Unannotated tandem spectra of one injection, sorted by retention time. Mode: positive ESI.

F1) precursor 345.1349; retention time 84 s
(285.1192 11)
(214.0270 12)
(191.0040 11)
(185.9969 13)
(183.1002 100)
(169.9693 12)
(163.0724 25)
(154.0599 11)
(143.0375 12)
(143.0018 14)
(125.0639 15)
(122.9072 15)
(121.0624 15)
(106.0444 11)
(105.0334 38)
(95.0807 12)
(69.0331 10)
(53.0681 12)

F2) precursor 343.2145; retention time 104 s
(237.0873 5)
(230.1063 6)
(225.0904 5)
(223.0573 5)
(215.0610 6)
(194.0446 5)
(184.0975 14)
(183.0997 100)
(181.0136 7)
(170.0445 7)
(165.0869 6)
(163.0695 6)
(151.0644 5)
(134.9131 5)
(108.9972 5)
(105.0597 8)
(105.0325 13)
(100.8969 7)

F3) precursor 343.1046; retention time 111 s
(246.0562 7)
(223.0937 16)
(205.0722 7)
(185.1057 8)
(185.0733 8)
(184.1171 9)
(184.1094 7)
(184.0992 15)
(183.9982 7)
(183.0977 100)
(181.0811 9)
(181.0430 12)
(165.0843 10)
(164.0690 6)
(163.0766 7)
(135.8525 7)
(123.0814 8)
(105.0343 13)

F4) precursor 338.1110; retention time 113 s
(318.2471 43)
(291.1104 36)
(250.9369 38)
(243.0398 46)
(238.1203 46)
(233.0689 45)
(223.0963 100)
(221.0747 39)
(219.0983 52)
(193.9837 46)
(183.0976 97)
(181.0818 69)
(180.0971 42)
(163.0416 36)
(144.9584 43)
(100.9688 34)
(95.0923 45)
(80.9436 43)

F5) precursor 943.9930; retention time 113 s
(943.9828 100)
(907.8322 13)
(783.0206 13)
(742.1626 12)
(704.1924 13)
(664.9764 12)
(633.5483 16)
(572.9363 18)
(559.0749 12)
(547.0284 13)
(507.1879 14)
(481.0834 12)
(369.1537 16)
(283.1383 12)
(270.1442 13)
(263.1499 14)
(247.0555 13)
(175.0361 12)

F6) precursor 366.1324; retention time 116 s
(348.0828 43)
(347.1448 39)
(338.1853 51)
(325.1844 41)
(266.1487 45)
(248.2070 39)
(245.0654 49)
(241.0753 40)
(233.0083 49)
(209.0868 60)
(205.0409 47)
(201.0175 45)
(183.0979 49)
(181.0779 38)
(153.0506 42)
(135.1119 40)
(131.0402 38)
(123.0418 100)

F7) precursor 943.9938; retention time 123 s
(943.9907 100)
(795.1192 14)
(739.0558 12)
(722.0929 12)
(680.1478 12)
(644.1328 11)
(629.3504 11)
(612.9610 11)
(611.9866 13)
(602.0459 11)
(575.8574 12)
(543.8700 11)
(502.1635 13)
(418.9856 17)
(418.0499 11)
(311.1425 14)
(223.0810 13)
(183.1082 12)

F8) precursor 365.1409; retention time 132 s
(365.1367 100)
(349.0922 14)
(314.1203 13)
(279.1070 17)
(259.0336 13)
(254.0712 12)
(234.9913 15)
(232.1103 13)
(208.0758 14)
(203.0523 15)
(195.0778 15)
(195.0609 14)
(181.0820 22)
(167.0651 15)
(151.0495 12)
(149.0764 15)
(140.0470 16)
(139.0627 15)

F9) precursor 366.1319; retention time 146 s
(350.1666 52)
(293.0437 50)
(282.0748 41)
(275.1378 44)
(244.0356 42)
(223.0995 100)
(221.1071 41)
(219.1215 42)
(217.1362 40)
(209.1240 40)
(185.0791 68)
(179.0655 46)
(171.1020 48)
(168.9518 40)
(143.0159 48)
(133.0325 39)
(125.0593 40)
(57.0440 42)

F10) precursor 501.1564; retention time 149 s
(501.1561 100)
(431.1417 10)
(369.0584 11)
(317.0830 12)
(301.1537 13)
(300.1534 17)
(299.1407 25)
(295.1211 14)
(285.1684 15)
(281.1402 16)
(278.1482 10)
(241.1445 17)
(230.0311 11)
(225.1087 10)
(218.2016 10)
(212.0824 10)
(178.0880 11)
(124.0608 10)

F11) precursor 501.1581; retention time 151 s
(501.1533 100)
(471.1210 16)
(446.9995 13)
(299.1515 17)
(299.1108 17)
(291.1095 14)
(283.1507 17)
(260.7777 14)
(228.0956 12)
(217.0820 14)
(217.0616 19)
(187.1105 14)
(185.0083 14)
(166.8288 13)
(155.0398 14)
(145.0997 12)
(144.0834 13)
(139.0347 19)

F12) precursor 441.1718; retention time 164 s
(441.1696 100)
(319.1949 15)
(302.0100 15)
(280.1281 15)
(268.1638 15)
(266.9831 16)
(252.1281 25)
(251.1251 30)
(241.1430 26)
(233.0416 17)
(203.0525 18)
(181.0762 22)
(181.0544 18)
(167.1012 17)
(158.1153 18)
(152.1049 15)
(122.9756 14)
(111.0915 14)

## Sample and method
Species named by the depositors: Homo sapiens
Acquired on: maXis
Preparation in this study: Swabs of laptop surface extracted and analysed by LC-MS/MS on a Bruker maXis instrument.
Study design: Swab samples were collected from a laptop surface and analysed by LC-MS/MS to profile surface chemistry.
Material: laptop surface swab
Setting: laptop surface
Study: laptop v3
